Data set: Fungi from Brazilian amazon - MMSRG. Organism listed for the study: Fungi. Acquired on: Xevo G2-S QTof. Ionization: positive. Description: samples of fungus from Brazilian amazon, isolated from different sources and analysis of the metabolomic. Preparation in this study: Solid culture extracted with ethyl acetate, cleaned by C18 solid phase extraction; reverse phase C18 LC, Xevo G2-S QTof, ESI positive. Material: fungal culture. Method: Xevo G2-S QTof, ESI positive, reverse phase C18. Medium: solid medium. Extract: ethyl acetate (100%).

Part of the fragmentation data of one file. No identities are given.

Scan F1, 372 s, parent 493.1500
447.1416   18
405.0596   59
380.0805   16
379.0779   100
378.0689   22
377.0638   94
361.0695   25
349.0708   24
313.1056   33
311.0182   21
283.0235   33
259.0220   39
137.0588   26
121.0280   90

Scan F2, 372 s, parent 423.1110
423.1106   36
385.1668   4
385.0894   6
385.0733   5
384.1881   4
383.1587   4
381.0892   4
363.0885   5
246.0512   14
245.0470   100
227.0322   6
197.0781   4
180.0733   18
179.0682   85

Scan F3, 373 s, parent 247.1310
247.1330   14
229.1205   13
205.1219   14
191.0693   19
180.0731   12
179.0698   100
161.0592   28
130.0072   15
125.9874   11
120.0236   11
112.0179   18
111.0204   41
110.0200   31
102.0335   53

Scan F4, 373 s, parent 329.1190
219.0813   7
179.0706   24
162.0612   7
161.0600   100
151.0752   7
145.0638   9
144.0563   12
137.0575   7
133.0657   12
128.0639   8
121.0650   85
109.0653   13
105.0704   33
103.0544   8

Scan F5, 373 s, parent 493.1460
476.1468   53
475.1426   100
453.1383   12
449.1244   21
447.1455   9
431.1158   12
407.0730   11
406.0674   13
405.0616   81
379.0855   25
377.0674   9
313.1096   14
137.0596   14
121.0266   10

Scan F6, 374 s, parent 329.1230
329.1230   100
315.1236   5
313.1457   5
313.1072   8
311.1664   4
279.1414   9
275.1337   4
252.9977   3
179.0721   20
159.0831   3
153.0928   9
137.0596   4
121.0691   4
121.0633   5

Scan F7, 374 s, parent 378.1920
360.1809   8
322.1464   12
259.1362   14
215.1196   14
207.1043   8
203.1194   39
179.0718   38
177.0939   7
173.1095   13
147.0852   7
146.0819   100
144.0818   27
130.0875   31
128.0714   41

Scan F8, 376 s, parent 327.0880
312.0579   38
309.0710   50
299.0871   48
285.0704   25
284.0634   33
283.0558   16
282.0796   21
281.0765   100
271.0563   37
263.0663   27
253.0814   32
243.0613   20
235.0720   26
225.0877   15

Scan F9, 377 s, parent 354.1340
328.0824   17
327.0792   100
313.0636   17
309.0685   8
299.0844   10
299.0662   9
299.0475   8
286.0408   15
285.0685   5
285.0327   5
281.0745   10
271.0540   6
258.0465   9
230.0518   5

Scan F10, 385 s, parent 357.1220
343.1169   13
317.1087   15
317.0998   15
291.0510   100
161.0582   21
105.0705   19

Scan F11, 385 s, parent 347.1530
347.1514   100
306.1441   9
305.1406   42
274.1175   3
273.1142   12
181.0851   4
180.0745   9
179.1880   3
179.0715   79
170.0897   3
169.0866   23
168.0791   19
167.0711   4
161.0603   3

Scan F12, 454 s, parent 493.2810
267.1526   3
219.1506   12
181.0880   4
179.0718   12
174.1302   5
171.1521   7
171.1463   4
161.0615   6
121.0850   10
120.0820   100

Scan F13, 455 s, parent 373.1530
355.1210   57
328.1296   16
327.1266   49
313.0739   17
306.0715   21
305.0690   100
303.0540   80
275.0582   59
197.0836   21
179.0723   49
112.0193   18
111.0216   47
110.0206   34
102.0346   35

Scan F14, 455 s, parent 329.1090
329.1082   100
313.2454   2
313.2241   1
255.0025   4
253.0020   22
251.0065   7
248.1419   6
247.1383   45
210.2324   1
180.0785   2
179.0745   14
176.9933   19
174.9961   14
153.0956   1

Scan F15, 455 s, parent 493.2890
477.2032   58
412.1328   15
394.2191   33
346.2250   21
301.1962   26
299.1336   59
295.1507   75
267.1526   28
248.1491   17
247.1509   100
220.1580   19
219.1533   34
199.1486   45
120.0840   25

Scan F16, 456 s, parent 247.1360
203.0676   8
179.0719   51
177.0588   7
165.0734   8
162.0714   8
162.0639   15
161.0608   100
135.0777   10
133.0655   14
131.0883   7
118.0409   9
105.0689   9
104.0583   7
103.0535   7

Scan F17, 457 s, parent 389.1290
313.0772   42
307.0473   15
306.0439   76
291.0570   30
278.0477   19
277.0387   31
276.0331   90
260.0370   24
248.0374   100
245.0494   15
232.0417   19
230.0269   18
220.0415   28
111.0226   19
